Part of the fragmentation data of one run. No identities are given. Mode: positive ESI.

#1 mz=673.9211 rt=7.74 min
451.2288 37
407.2034 52
277.2122 41
233.1879 49
177.1127 44
166.0921 32
149.0928 27
144.0742 100
133.0872 67
121.0619 31

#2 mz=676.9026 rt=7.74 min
676.9027 100
673.9020 7
632.3698 7
407.2037 7
363.1737 8
277.2128 9
188.1024 8
177.1099 7
144.0789 9
121.0638 7

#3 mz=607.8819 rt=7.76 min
606.3705 35
451.2264 35
407.2025 60
277.2160 37
233.1907 56
177.1130 67
166.0885 49
144.0769 100
133.0868 56
121.0614 46

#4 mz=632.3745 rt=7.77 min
632.3740 100
629.8770 4
495.2543 5
451.2365 4
277.2196 6
233.1931 4
166.0861 4
144.0737 4
133.0851 6

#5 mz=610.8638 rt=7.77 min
610.8610 100
607.8593 6
495.2567 5
451.2344 5
407.2027 5
331.1803 6
177.1109 9
147.0804 6
133.0845 6
121.0629 9

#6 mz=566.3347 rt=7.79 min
566.3347 100
563.8286 6
563.3292 4
451.2288 5
277.2149 5
233.1903 5
177.1108 7
166.0903 8
144.0769 6
133.0856 6

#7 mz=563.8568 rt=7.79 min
407.2013 47
363.1718 47
277.2204 73
233.1896 87
177.1131 45
165.0907 52
147.0814 54
144.0788 45
133.0858 100
121.0643 77

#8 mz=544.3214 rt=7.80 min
544.3226 100
541.8087 7
541.3109 5
488.2546 4
407.2038 6
363.1783 6
233.1903 7
177.1089 4
166.0934 5
144.0742 4

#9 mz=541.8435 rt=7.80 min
495.2511 39
451.2332 56
408.2031 44
277.2174 70
233.1890 72
199.0913 46
177.1129 49
147.0792 39
144.0760 42
121.0655 100

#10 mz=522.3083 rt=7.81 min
522.3090 100
519.8054 7
519.2988 6
407.2003 6
271.1469 9
188.1067 5
184.0767 6
144.0764 6
121.0630 6

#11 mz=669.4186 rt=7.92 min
669.4179 100
665.9288 3

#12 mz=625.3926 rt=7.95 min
625.3925 100
445.2758 3
437.1979 2

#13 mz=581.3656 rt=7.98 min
581.3640 100
375.2393 4

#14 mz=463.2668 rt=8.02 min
463.2676 69
458.1683 2
437.1902 4
420.1819 3
419.1746 6
406.2601 2
405.2596 4
401.1684 3
386.2943 14
385.2922 100

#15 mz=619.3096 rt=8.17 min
619.3076 100
617.3765 9
499.3571 11

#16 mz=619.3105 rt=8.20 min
619.3094 100
617.3712 4
499.3641 18
177.1109 4
133.0854 4

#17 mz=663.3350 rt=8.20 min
663.3340 100
543.3885 3
145.1224 2

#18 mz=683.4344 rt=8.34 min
683.4339 100
605.4235 5

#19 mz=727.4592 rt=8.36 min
727.4596 100

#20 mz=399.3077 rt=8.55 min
399.3079 100
310.3079 5
309.2797 10

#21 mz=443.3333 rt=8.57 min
443.3339 100
441.3172 5
340.3548 10

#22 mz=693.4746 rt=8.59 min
693.4742 100
221.1374 2

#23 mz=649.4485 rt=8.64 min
649.4483 100
133.0854 4

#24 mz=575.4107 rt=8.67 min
575.4098 100
573.3539 4

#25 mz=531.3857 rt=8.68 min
531.3848 100

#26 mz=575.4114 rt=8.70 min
575.4113 100

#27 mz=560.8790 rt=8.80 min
377.2088 60
333.1884 36
221.1386 53
188.1010 33
177.1105 63
166.0900 28
144.0742 45
133.0867 100

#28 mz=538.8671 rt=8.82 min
419.2231 22
377.2132 33
333.1890 40
289.1577 47
188.0986 34
177.1129 64
166.0871 32
144.0758 100
133.0838 98

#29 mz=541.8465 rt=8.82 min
541.8465 100
333.1883 6
166.0902 4
144.0727 5
133.0856 7

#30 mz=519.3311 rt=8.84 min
519.3310 100
517.3686 10
516.3152 4
377.2074 6
333.1909 4
289.1598 5
188.1042 4
177.1111 6
144.0732 3
133.0852 4

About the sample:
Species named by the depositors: Homo sapiens
Acquired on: maXis
Preparation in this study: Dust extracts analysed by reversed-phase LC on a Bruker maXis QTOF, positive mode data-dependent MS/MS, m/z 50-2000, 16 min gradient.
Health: no asthma
Material: child mattress dust
Title: Mattress Dust
